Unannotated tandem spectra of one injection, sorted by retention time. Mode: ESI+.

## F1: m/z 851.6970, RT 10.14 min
831.5866 61
831.8394 108
832.0893 104
832.3412 83
832.5962 38
847.9435 30
848.6097 35
849.6025 32
850.0968 70
851.6956 999

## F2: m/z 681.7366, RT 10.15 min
365.1550 58
678.4834 38
678.6741 113
678.8757 186
678.9815 29
679.0741 173
679.2781 136
679.4789 134
679.6740 39
681.7377 999

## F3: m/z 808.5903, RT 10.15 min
795.3106 32
795.5638 39
805.1520 33
805.5663 48
806.0690 172
806.3194 286
806.5709 266
806.8199 171
807.0703 96
808.5890 999

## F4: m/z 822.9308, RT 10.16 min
283.2772 252
284.2810 49
806.3200 53
806.5726 51
806.8217 46
820.5791 313
820.8302 477
821.0811 485
821.3322 310
822.9307 999

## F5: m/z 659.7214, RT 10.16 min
645.2069 30
656.2163 124
656.4705 132
656.5557 36
656.7158 85
656.9689 76
657.2227 45
657.4803 62
657.9978 34
659.7239 999

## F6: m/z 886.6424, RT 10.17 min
882.9609 31
883.1241 27
883.2939 44
883.3686 38
883.6226 78
883.8679 27
883.9699 22
884.2957 21
884.6273 37
886.6411 999

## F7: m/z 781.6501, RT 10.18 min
759.5565 9
759.8877 12
760.2215 9
762.2903 12
762.5435 10
778.5470 11
778.7407 10
778.9073 11
779.2354 10
781.6501 999

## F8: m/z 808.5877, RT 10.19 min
795.5659 31
805.1569 39
805.3621 36
805.5660 45
806.0686 164
806.3197 239
806.5701 231
806.8211 165
807.0715 91
808.5895 999

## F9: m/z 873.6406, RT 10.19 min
853.8541 16
854.1021 18
870.9581 19
871.2899 17
871.6288 261
871.9650 360
873.6410 999

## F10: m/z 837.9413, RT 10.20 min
817.3274 54
817.5756 61
820.5806 79
820.8297 116
821.0793 106
821.3315 84
821.5830 38
834.5906 37
835.5789 43
837.9418 999

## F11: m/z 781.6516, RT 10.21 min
759.5563 8
759.8893 13
760.2234 8
762.2893 9
762.5418 9
778.5469 12
778.7424 9
778.9036 10
779.2358 10
781.6516 999

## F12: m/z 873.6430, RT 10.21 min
871.2946 14
871.6313 169
871.9672 240
872.1111 13
873.6427 999

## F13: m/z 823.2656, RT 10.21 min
283.2775 77
806.5701 36
809.8220 47
810.0721 39
820.5800 296
820.8307 442
821.0814 437
821.3328 301
821.5834 169
823.2659 999

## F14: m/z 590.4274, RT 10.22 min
264.2826 17
389.2665 8
447.3120 9
467.3272 6
505.3623 9
563.4008 6
587.4428 11
587.5776 18
588.4377 8
590.4276 999

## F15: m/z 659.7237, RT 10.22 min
401.2492 20
656.2260 52
656.4697 78
656.5544 26
656.7141 48
656.9675 37
657.2109 31
657.4980 55
657.5670 22
659.7231 999

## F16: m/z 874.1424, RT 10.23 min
447.3141 9
505.3568 8
563.4009 9
621.4473 8
871.6307 107
871.9650 147
872.1134 9
872.3008 114
872.6330 90
874.1437 999

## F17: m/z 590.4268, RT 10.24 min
117.0954 5
236.2496 5
264.2847 8
389.2716 6
447.3075 10
505.3630 6
563.4083 6
590.4276 999

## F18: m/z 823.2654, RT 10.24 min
283.2780 44
806.5665 40
809.5745 41
809.8220 57
820.5797 307
820.8296 465
821.0811 454
821.3320 292
821.5831 173
823.2662 999

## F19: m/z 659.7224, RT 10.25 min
401.2492 18
496.3507 18
656.2199 48
656.4636 47
656.7177 35
656.9521 27
657.2163 19
657.4651 43
658.1340 18
659.7239 999

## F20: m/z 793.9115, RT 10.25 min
745.2126 40
773.0498 43
773.2989 93
773.5469 112
773.7991 58
774.0456 35
790.5608 40
791.5575 52
791.8063 33
793.9128 999

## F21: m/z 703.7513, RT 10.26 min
438.3067 42
525.3759 37
554.3953 34
583.4175 38
679.4890 34
687.8766 43
700.2483 38
700.5002 44
701.5002 54
703.7507 999

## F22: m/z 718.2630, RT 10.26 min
703.4984 120
703.7515 126
704.0031 119
714.5062 226
714.7595 657
715.0099 724
715.2623 488
715.5115 248
715.7559 138
718.2629 999

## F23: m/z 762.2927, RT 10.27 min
744.8788 58
745.2146 61
759.5542 770
759.8892 999
760.2242 654
760.5581 356
762.2922 339

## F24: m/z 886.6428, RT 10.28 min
868.6136 20
882.6376 26
882.9548 21
883.1212 35
883.2957 31
883.3705 35
883.6237 65
884.1268 22
884.6368 22
886.6429 999

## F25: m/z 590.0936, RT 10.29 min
389.2686 7
447.3181 7
505.3576 6
590.0939 999

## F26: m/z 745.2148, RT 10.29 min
438.3083 14
496.3545 12
729.0224 24
729.2713 33
729.5210 32
729.7718 19
743.1170 15
743.3188 36
743.5217 49
745.2145 999

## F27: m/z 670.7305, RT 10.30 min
438.3105 18
525.3700 19
667.2624 46
667.4703 82
667.6688 27
667.8671 21
668.1400 18
668.4751 35
668.6238 15
670.7313 999

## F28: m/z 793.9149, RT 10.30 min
745.2136 38
773.0516 36
773.3007 93
773.5499 94
773.8007 55
774.0473 31
778.5450 28
790.5599 31
791.5616 33
793.9160 999

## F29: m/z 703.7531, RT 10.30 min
525.3798 33
670.7316 43
687.4842 39
687.6809 42
687.8869 44
692.4985 43
700.2472 49
700.4989 57
702.1702 44
703.7534 999

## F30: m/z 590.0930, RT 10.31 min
389.2730 7
447.3175 6
587.5698 6
590.0934 999

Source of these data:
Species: Homo sapiens
MS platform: impact
Material: Urine
Method: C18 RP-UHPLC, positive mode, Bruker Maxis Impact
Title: SEED - Disease-associated microbial species, for disease diagnosis and preventionof Type I diabetes
Keywords: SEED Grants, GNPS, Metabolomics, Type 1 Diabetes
